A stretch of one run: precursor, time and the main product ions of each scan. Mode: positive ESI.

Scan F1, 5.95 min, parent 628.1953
{"mz_values": [73.0460, 223.0641, 281.0516, 297.0828, 341.0186, 355.0711, 356.0717, 371.1021, 429.0901, 445.1208], "intensity_values": [7, 28, 15, 10, 14, 100, 7, 69, 21, 10]}

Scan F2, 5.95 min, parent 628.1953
{"mz_values": [73.0466, 147.0654, 149.0450, 207.0327, 223.0641, 266.9998, 267.9990, 281.0519, 341.0190, 355.0709], "intensity_values": [100, 10, 5, 33, 20, 72, 4, 46, 22, 25]}

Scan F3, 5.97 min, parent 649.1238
{"mz_values": [81.0685, 198.1949, 649.1241], "intensity_values": [1, 1, 100]}

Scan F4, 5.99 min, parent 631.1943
{"mz_values": [223.0632, 224.0648, 355.0703, 356.0717, 357.0688, 358.0702, 372.1024, 373.1004, 374.1008, 432.0892], "intensity_values": [29, 36, 48, 86, 100, 91, 67, 65, 73, 38]}

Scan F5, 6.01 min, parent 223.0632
{"mz_values": [45.0139, 73.0466, 75.0258, 115.0008, 133.0138, 160.9543, 162.9693, 164.9843, 189.0201, 191.0010], "intensity_values": [18, 60, 25, 21, 38, 18, 47, 30, 15, 100]}

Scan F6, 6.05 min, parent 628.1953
{"mz_values": [73.0465, 73.0881, 147.0643, 207.0322, 223.0640, 266.9995, 281.0518, 324.9883, 341.0180, 355.0696], "intensity_values": [100, 3, 12, 40, 28, 68, 54, 3, 23, 30]}

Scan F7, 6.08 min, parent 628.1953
{"mz_values": [223.0632, 266.9981, 281.0511, 341.0177, 355.0697, 356.0721, 371.1006, 429.0881, 430.0883, 445.1182], "intensity_values": [35, 9, 17, 24, 100, 9, 72, 27, 7, 10]}

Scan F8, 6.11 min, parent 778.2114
{"mz_values": [223.0639, 225.0425, 281.0510, 297.0844, 355.0695, 371.1011, 372.0980, 429.0894, 445.1205, 447.1012], "intensity_values": [51, 11, 32, 29, 72, 100, 9, 51, 21, 6]}

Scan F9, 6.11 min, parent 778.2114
{"mz_values": [73.0463, 147.0645, 207.0321, 223.0639, 224.0639, 266.9988, 281.0509, 341.0187, 355.0704, 429.0875], "intensity_values": [37, 9, 28, 82, 7, 47, 69, 59, 100, 7]}

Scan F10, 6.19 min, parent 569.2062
{"mz_values": [46.0640, 88.0807, 198.9754, 199.0131, 302.2566, 310.1515, 310.1876, 482.8385, 558.6489, 569.2108], "intensity_values": [20, 11, 22, 3, 14, 12, 2, 7, 4, 100]}

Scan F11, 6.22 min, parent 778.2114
{"mz_values": [223.0645, 281.0516, 297.0836, 355.0689, 371.1009, 415.0368, 429.0905, 431.0746, 445.1204, 489.0563], "intensity_values": [44, 29, 12, 100, 33, 24, 34, 13, 17, 10]}

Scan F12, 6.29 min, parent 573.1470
{"mz_values": [75.0422, 165.0882, 175.1100, 237.0791, 239.0732, 240.0790, 268.9984, 284.0472, 499.1266, 573.1440], "intensity_values": [11, 9, 17, 23, 11, 14, 25, 54, 16, 100]}

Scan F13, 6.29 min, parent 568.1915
{"mz_values": [223.0636, 237.0797, 281.0511, 297.0827, 355.0706, 371.1013, 372.1028, 503.1077, 519.1398, 568.1913], "intensity_values": [14, 19, 31, 8, 15, 100, 9, 26, 49, 7]}

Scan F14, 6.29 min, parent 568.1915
{"mz_values": [221.0837, 223.0632, 237.0792, 266.9993, 281.0509, 341.0183, 355.0710, 356.0710, 371.1016, 415.0371], "intensity_values": [11, 33, 75, 14, 100, 15, 94, 15, 46, 31]}

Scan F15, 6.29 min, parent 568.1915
{"mz_values": [73.0466, 147.0655, 207.0321, 207.0672, 223.0626, 237.0790, 266.9996, 281.0508, 326.9671, 355.0682], "intensity_values": [89, 37, 57, 13, 19, 88, 53, 100, 14, 13]}

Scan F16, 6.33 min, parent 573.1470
{"mz_values": [124.0938, 147.1513, 163.0000, 241.0751, 276.1398, 286.0444, 385.2152, 408.7137, 573.1461], "intensity_values": [19, 32, 31, 7, 10, 17, 15, 30, 100]}

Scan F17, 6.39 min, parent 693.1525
{"mz_values": [149.0630, 186.2203, 208.0305, 221.0459, 225.0559, 241.1186, 379.2391, 417.0317, 689.3806, 693.1516], "intensity_values": [7, 24, 15, 5, 4, 9, 17, 8, 8, 100]}

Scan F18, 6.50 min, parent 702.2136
{"mz_values": [73.0464, 147.0651, 149.0448, 207.0315, 223.0634, 266.9994, 281.0515, 324.9864, 341.0188, 355.0696], "intensity_values": [100, 20, 7, 29, 22, 65, 68, 5, 58, 59]}

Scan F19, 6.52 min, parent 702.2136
{"mz_values": [223.0634, 266.9990, 281.0522, 297.0817, 341.0185, 355.0699, 371.1013, 372.1024, 429.0898, 445.1202], "intensity_values": [31, 6, 22, 19, 27, 90, 100, 8, 84, 57]}

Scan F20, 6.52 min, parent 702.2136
{"mz_values": [73.0464, 147.0650, 149.0448, 207.0320, 223.0633, 266.9994, 281.0513, 324.9863, 341.0185, 355.0701], "intensity_values": [100, 13, 8, 27, 28, 55, 56, 6, 65, 59]}

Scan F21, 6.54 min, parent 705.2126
{"mz_values": [356.0704, 357.0689, 371.1012, 372.1042, 373.0984, 374.1010, 430.0893, 432.0904, 446.1193, 447.1196], "intensity_values": [54, 100, 45, 49, 88, 45, 47, 71, 49, 40]}

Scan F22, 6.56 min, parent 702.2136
{"mz_values": [223.0630, 267.0001, 281.0526, 297.0827, 341.0188, 355.0703, 371.1010, 372.1027, 429.0884, 445.1198], "intensity_values": [20, 13, 29, 21, 27, 95, 100, 7, 77, 51]}

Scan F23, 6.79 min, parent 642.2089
{"mz_values": [73.0462, 207.0341, 223.0625, 237.0794, 265.0199, 266.9984, 281.0509, 341.0190, 355.0687, 356.0680], "intensity_values": [100, 8, 36, 64, 9, 82, 76, 41, 24, 8]}

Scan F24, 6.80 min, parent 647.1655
{"mz_values": [97.9236, 97.9501, 271.0019, 389.2336, 389.3293, 562.9745, 647.1682], "intensity_values": [26, 2, 33, 50, 3, 4, 100]}

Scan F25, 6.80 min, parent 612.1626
{"mz_values": [223.0629, 281.0523, 282.0483, 297.0824, 299.0609, 355.0693, 371.1027, 373.0794, 595.1378, 612.1649], "intensity_values": [18, 41, 8, 100, 18, 83, 27, 14, 32, 73]}

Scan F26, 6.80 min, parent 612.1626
{"mz_values": [207.0318, 223.0622, 266.9979, 281.0511, 297.0838, 298.0816, 300.0637, 355.0700, 356.0733, 371.1008], "intensity_values": [7, 55, 7, 78, 68, 6, 5, 100, 15, 13]}

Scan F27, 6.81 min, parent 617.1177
{"mz_values": [46.0353, 90.0625, 97.0616, 133.0826, 186.2218, 206.9989, 267.9984, 268.0288, 529.3712, 617.1212], "intensity_values": [3, 3, 4, 3, 21, 2, 4, 1, 1, 100]}

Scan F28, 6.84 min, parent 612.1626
{"mz_values": [223.0641, 281.0518, 282.0491, 297.0816, 299.0593, 355.0687, 371.0993, 373.0804, 595.1381, 612.1617], "intensity_values": [23, 30, 8, 100, 28, 76, 33, 9, 35, 68]}

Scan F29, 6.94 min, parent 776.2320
{"mz_values": [223.0621, 281.0525, 297.0823, 341.0168, 355.0699, 371.1007, 372.1035, 429.0875, 445.1199, 503.1066], "intensity_values": [10, 38, 15, 22, 35, 100, 8, 33, 54, 24]}

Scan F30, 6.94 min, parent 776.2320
{"mz_values": [73.0466, 147.0650, 149.0443, 207.0317, 223.0630, 266.9994, 281.0510, 341.0182, 355.0702, 429.0859], "intensity_values": [79, 37, 12, 25, 11, 56, 100, 86, 83, 19]}

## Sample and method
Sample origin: Thapsia garganica
Preparation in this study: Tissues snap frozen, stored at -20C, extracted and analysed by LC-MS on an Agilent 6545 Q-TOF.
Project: Thapsia Chemical Defense
Keywords: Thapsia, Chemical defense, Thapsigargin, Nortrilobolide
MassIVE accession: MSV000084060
